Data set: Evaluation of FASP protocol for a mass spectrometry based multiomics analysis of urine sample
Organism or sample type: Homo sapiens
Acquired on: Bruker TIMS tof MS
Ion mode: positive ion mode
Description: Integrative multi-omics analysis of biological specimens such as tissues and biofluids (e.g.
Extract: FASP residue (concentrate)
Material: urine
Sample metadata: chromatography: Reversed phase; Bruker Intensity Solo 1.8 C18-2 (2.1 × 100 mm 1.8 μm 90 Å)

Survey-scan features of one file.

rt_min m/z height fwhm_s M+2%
0.05 338.3399 3.2e3 0 -
0.05 431.1769 2.7e3 0 -
0.05 307.2589 9.9e3 0 -
0.05 279.2280 6.4e3 1 -
0.05 442.8669 4.7e3 5 -
0.05 610.9113 2.5e3 4 -
0.05 646.8281 2.1e3 5 -
0.05 359.2173 7.0e3 2 -
0.05 299.1600 5.2e3 1 -
0.05 913.0925 4.5e3 1 -
0.05 845.1052 4.5e3 1 -
0.05 805.1495 4.4e3 1 -
0.05 349.3054 4.2e3 1 -
0.05 406.9500 4.2e3 2 -
0.05 389.2639 3.4e3 1 -
0.05 321.2746 3.3e3 1 -
0.05 977.9433 3.1e3 1 -
0.05 250.1765 2.9e3 1 -
0.05 554.4596 2.8e3 1 -
0.05 345.2379 2.5e3 1 -
0.05 277.1029 2.4e3 2 -
0.05 678.8980 2.4e3 5 -
0.05 1049.0672 2.3e3 1 -
0.05 641.1446 1.1e4 1 -
0.05 419.2745 1.1e4 1 -
0.05 573.1578 1.0e4 1 -
0.05 365.3004 9.5e3 1 -
0.05 397.2279 9.3e3 1 -
0.05 601.1890 7.9e3 1 -
0.05 709.1315 7.6e3 1 -
0.05 669.1757 7.5e3 1 -
0.05 135.0019 6.0e3 2 -
0.05 777.1183 5.6e3 1 -
0.05 737.1631 5.2e3 1 -
0.05 441.2950 5.1e3 1 -
0.05 841.9695 4.2e3 1 -
0.05 875.9629 4.0e3 1 -
0.05 505.1707 4.0e3 1 -
0.05 807.9748 3.9e3 1 -
0.05 773.9822 3.8e3 1 -
0.05 453.1588 3.6e3 1 -
0.05 381.2955 3.5e3 2 -
0.05 306.8928 3.4e3 6 -
0.05 943.9496 3.4e3 1 -
0.05 855.9844 3.3e3 1 -
0.05 569.4498 3.0e3 1 -
0.05 981.0801 2.9e3 1 -
0.05 571.4304 2.9e3 1 -
0.05 392.3114 2.8e3 1 -
0.05 923.9712 2.8e3 1 -
0.05 319.1859 2.7e3 2 -
0.05 585.4459 2.6e3 1 -
0.05 739.9883 2.6e3 1 -
0.05 941.1238 2.5e3 1 -
0.05 1079.9236 2.5e3 1 -
0.05 507.3266 2.4e3 2 -
0.05 277.2120 2.3e3 1 -
0.05 787.9978 2.1e3 1 -
0.05 307.1134 1.0e4 2 -
0.05 463.3006 5.5e3 1 -
0.05 474.9373 4.9e3 3 -
0.05 909.9556 4.4e3 1 -
0.05 425.1543 4.2e3 2 -
0.05 277.1397 3.3e3 1 -
0.05 497.3934 3.2e3 1 -
0.05 425.1340 2.8e3 1 -
0.05 275.1448 2.8e3 2 -
0.05 304.2978 2.7e3 1 -
0.05 533.2019 2.7e3 1 -
0.05 361.2322 2.7e3 1 -
0.05 873.1368 2.6e3 1 -
0.05 1011.9366 2.6e3 1 -
0.05 275.1238 2.6e3 2 -
0.05 261.1292 2.5e3 5 -
0.05 542.9243 2.4e3 4 -
0.05 394.3267 2.2e3 1 -
0.05 553.4559 5.9e3 1 -
0.05 353.2643 4.8e3 2 -
0.05 821.9910 2.8e3 1 -
0.05 567.4351 2.7e3 1 -
0.05 889.9782 2.6e3 1 -
0.05 957.9650 2.2e3 1 -
0.06 231.1190 1.0e4 2 -
0.06 907.3214 8.7e3 3 -
0.06 228.9544 7.3e3 4 -
0.06 704.8637 4.9e3 4 -
0.06 840.8369 3.0e3 4 -
0.06 1179.2695 2.4e3 3 -
0.06 799.8247 2.2e3 3 -
0.06 242.9238 6.2e3 2 -
0.06 227.3756 5.0e3 2 -
0.06 941.8158 3.9e3 3 -
0.06 446.8850 2.1e3 2 -
0.06 624.8435 2.1e3 4 -
0.06 805.3409 8.9e3 3 -
0.06 1212.7611 4.2e3 3 -
0.06 737.8547 3.0e3 3 -
0.06 1133.4433 2.6e3 4 -
0.06 1178.7681 1.0e4 3 -
0.06 873.3278 9.9e3 3 -
